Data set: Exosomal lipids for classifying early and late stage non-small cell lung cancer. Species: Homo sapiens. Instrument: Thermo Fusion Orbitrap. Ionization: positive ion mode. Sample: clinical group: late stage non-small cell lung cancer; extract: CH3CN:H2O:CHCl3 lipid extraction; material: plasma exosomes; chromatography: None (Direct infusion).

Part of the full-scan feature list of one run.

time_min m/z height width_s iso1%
4.13 193.159 2.6e5 48 -
4.13 906.848 2.5e5 32 -
4.13 301.211 2.5e5 161 -
4.13 329.243 2.5e5 177 -
4.13 301.214 2.5e5 134 -
4.13 181.122 2.5e5 27 -
4.13 223.169 2.4e5 75 -
4.13 892.739 2.4e5 177 -
4.13 372.231 2.4e5 97 -
4.13 197.117 2.3e5 22 -
4.13 203.107 2.3e5 32 -
4.13 281.211 2.2e5 22 -
4.13 340.197 2.1e5 145 -
4.13 643.416 2.0e5 188 -
4.13 248.164 2.0e5 75 -
4.13 810.754 2.0e5 183 -
4.13 317.209 1.9e5 32 -
4.13 806.585 1.9e5 48 -
4.13 788.724 1.8e5 27 -
4.13 362.759 1.8e5 54 -
4.13 296.295 1.7e5 183 -
4.22 219.174 3.0e7 38 17
4.22 193.122 1.3e7 27 11
4.22 279.232 9.5e6 32 18
4.22 221.154 7.7e6 32 14
4.22 202.078 7.4e6 210 17
4.22 529.462 6.8e6 27 38
4.22 235.169 4.7e6 54 15
4.22 578.514 2.6e6 27 35
4.22 209.117 2.5e6 27 -
4.22 473.399 1.4e6 22 26
4.22 180.138 1.4e6 27 -
4.22 249.185 1.3e6 27 -
4.22 255.159 1.2e6 22 -
4.22 277.216 9.7e5 22 -
4.22 239.128 9.5e5 22 -
4.22 283.190 9.5e5 27 -
4.22 225.112 9.5e5 22 -
4.22 299.185 8.6e5 27 -
4.22 564.499 8.6e5 27 -
4.22 223.133 8.1e5 27 -
4.22 606.546 8.1e5 113 -
4.22 217.159 7.9e5 27 -
4.22 203.086 7.6e5 210 -
4.22 161.096 7.5e5 59 -
4.22 271.154 7.3e5 32 -
4.22 205.159 6.9e5 48 -
4.22 291.195 6.8e5 22 -
4.22 267.159 5.7e5 27 -
4.22 220.182 5.5e5 129 -
4.22 226.951 5.5e5 188 -
4.22 503.325 5.5e5 204 -
4.22 313.201 5.0e5 22 -
4.22 269.138 4.8e5 27 -
4.22 285.170 4.6e5 27 -
4.22 203.143 4.3e5 43 -
4.22 505.425 4.3e5 118 -
4.22 191.107 4.1e5 27 -
4.22 328.248 3.9e5 38 -
4.22 533.456 3.9e5 27 -
4.22 327.217 3.7e5 22 -
4.22 267.195 3.7e5 32 -
4.22 295.190 3.7e5 38 -
4.22 253.143 3.6e5 32 -
4.22 208.182 3.5e5 38 -
4.22 286.201 3.5e5 70 -
4.22 227.128 3.5e5 22 -
4.22 311.222 3.3e5 22 -
4.22 522.452 3.3e5 22 -
4.22 888.801 3.0e5 199 -
4.22 265.180 2.8e5 32 -
4.22 922.786 2.3e5 194 -
4.22 564.447 2.2e5 151 -
4.22 610.489 2.2e5 113 -
4.22 664.603 2.1e5 86 -
4.50 202.075 9.4e2 65 -
4.50 202.073 8.9e2 35 -
4.50 219.080 8.1e2 65 -
4.50 201.971 6.5e2 65 -
4.60 202.078 8.2e5 18 18
4.60 189.070 6.1e3 23 -
4.60 1574.483 8.2e2 18 -
4.60 1574.517 7.5e2 41 -
4.60 342.888 3.9e2 41 -
4.70 1574.308 8.8e2 29 -
4.70 1574.343 8.6e2 29 -
4.70 202.047 7.3e2 29 -
4.70 203.079 7.3e2 59 -
4.70 1574.566 6.9e2 47 -
4.70 1574.553 6.3e2 47 -
4.70 342.857 5.9e2 35 -
4.70 1574.533 4.5e2 41 -
4.70 1170.507 3.0e2 53 -
4.70 203.078 2.8e2 65 -
4.70 202.066 2.5e2 65 -
4.79 202.078 8.2e5 23 18
4.79 205.097 1.8e3 70 -
4.79 214.065 1.7e3 65 -
4.79 201.065 6.1e2 65 -
4.89 215.073 2.6e3 70 19
4.89 202.109 5.5e2 59 -
4.89 202.086 3.5e2 53 -
4.99 202.083 7.8e2 65 -
4.99 218.073 7.2e2 47 -
5.09 202.078 8.1e5 23 -
5.09 1574.738 8.0e2 59 -
5.09 229.076 4.4e2 59 -
5.09 199.053 2.6e2 65 -
5.19 202.075 2.8e3 29 -
5.19 202.081 1.5e3 41 -
5.19 181.089 4.5e2 65 -
5.19 202.108 4.2e2 59 -
5.28 200.062 1.6e3 70 -
5.28 205.101 1.4e3 65 22
5.28 178.078 7.9e2 65 -
5.28 1574.800 7.2e2 53 -
5.28 202.085 3.9e2 59 -
5.28 619.695 2.5e2 59 -
5.28 202.068 2.5e2 65 -
5.38 192.093 1.4e3 65 -
5.38 202.082 1.1e3 65 -
5.38 202.048 6.7e2 29 -
5.76 219.174 1.5e7 17 -
5.76 590.426 1.8e6 44 32
5.76 678.479 1.7e6 38 40
5.76 546.400 1.6e6 38 25
5.76 502.374 1.3e6 38 26
5.76 353.136 1.1e6 27 18
5.76 458.348 8.3e5 38 25
5.76 652.418 4.9e5 22 -
5.76 427.378 4.1e5 33 -
5.76 414.321 3.8e5 38 -
5.76 384.217 3.5e5 27 -
5.76 444.405 3.2e5 33 -
5.76 854.584 3.2e5 54 -
5.76 402.227 2.8e5 27 -
5.76 399.251 2.8e5 27 -
5.76 371.146 2.4e5 33 -
5.76 638.520 2.3e5 22 -
5.76 413.266 2.1e5 27 -
5.76 594.494 2.0e5 22 -
5.76 441.298 1.9e5 33 -
5.76 898.610 1.8e5 22 -
5.76 302.269 1.8e5 48 -
5.85 634.453 1.7e6 38 38
5.85 722.505 1.3e6 44 41
5.85 761.588 1.2e6 38 -
5.85 766.531 9.8e5 44 44
5.85 810.557 6.5e5 38 43
5.85 881.756 5.6e5 22 -
5.85 503.325 3.7e5 65 -
5.85 550.468 2.3e5 27 -
5.85 584.473 2.2e5 86 -
5.85 528.499 2.0e5 22 -
5.85 201.089 2.0e5 38 -
5.85 1128.315 2.0e5 199 72
5.85 1054.297 1.9e5 188 -
5.85 284.295 1.8e5 172 -
5.85 433.331 1.7e5 151 -
5.85 980.278 1.6e5 108 -
5.85 682.546 1.6e5 22 -
5.85 392.288 1.6e5 60 -
5.85 180.115 1.5e5 32 -
5.85 582.458 1.5e5 65 -
5.85 482.530 1.3e5 38 -
5.85 1202.334 1.3e5 33 -
5.85 188.128 1.3e5 43 -
5.94 249.185 2.8e5 22 -
5.94 766.579 2.2e5 38 -
5.94 1203.335 1.7e5 38 -
5.94 448.350 1.4e5 32 -
5.94 312.290 1.2e5 65 -
6.03 219.174 2.7e7 48 -
6.03 824.770 3.4e5 140 -
6.03 647.459 1.9e5 161 -
6.03 305.172 1.8e5 65 -
6.03 362.759 1.6e5 231 -
6.03 624.424 1.6e5 113 -
6.03 235.206 1.4e5 156 -
6.03 900.814 1.4e5 43 -
6.03 505.425 1.4e5 38 -
6.03 257.247 1.3e5 44 -
6.03 326.217 1.2e5 32 -
6.12 880.824 1.8e5 274 -
6.12 863.789 1.5e5 118 -
6.12 673.581 1.5e5 221 -
6.12 860.770 1.3e5 140 -
6.12 227.164 1.3e5 22 -
6.12 797.742 1.2e5 70 -
6.21 907.772 4.0e5 59 -
6.21 284.258 1.9e5 269 -
6.21 328.248 1.9e5 86 -
6.21 312.202 1.4e5 113 -
6.30 896.770 1.3e6 172 -
6.30 789.619 2.8e5 145 -
6.30 208.182 1.8e5 86 -
6.30 272.286 1.6e5 161 -
6.30 686.656 1.5e5 54 -
6.30 485.290 1.4e5 32 -
6.30 902.829 1.3e5 27 -
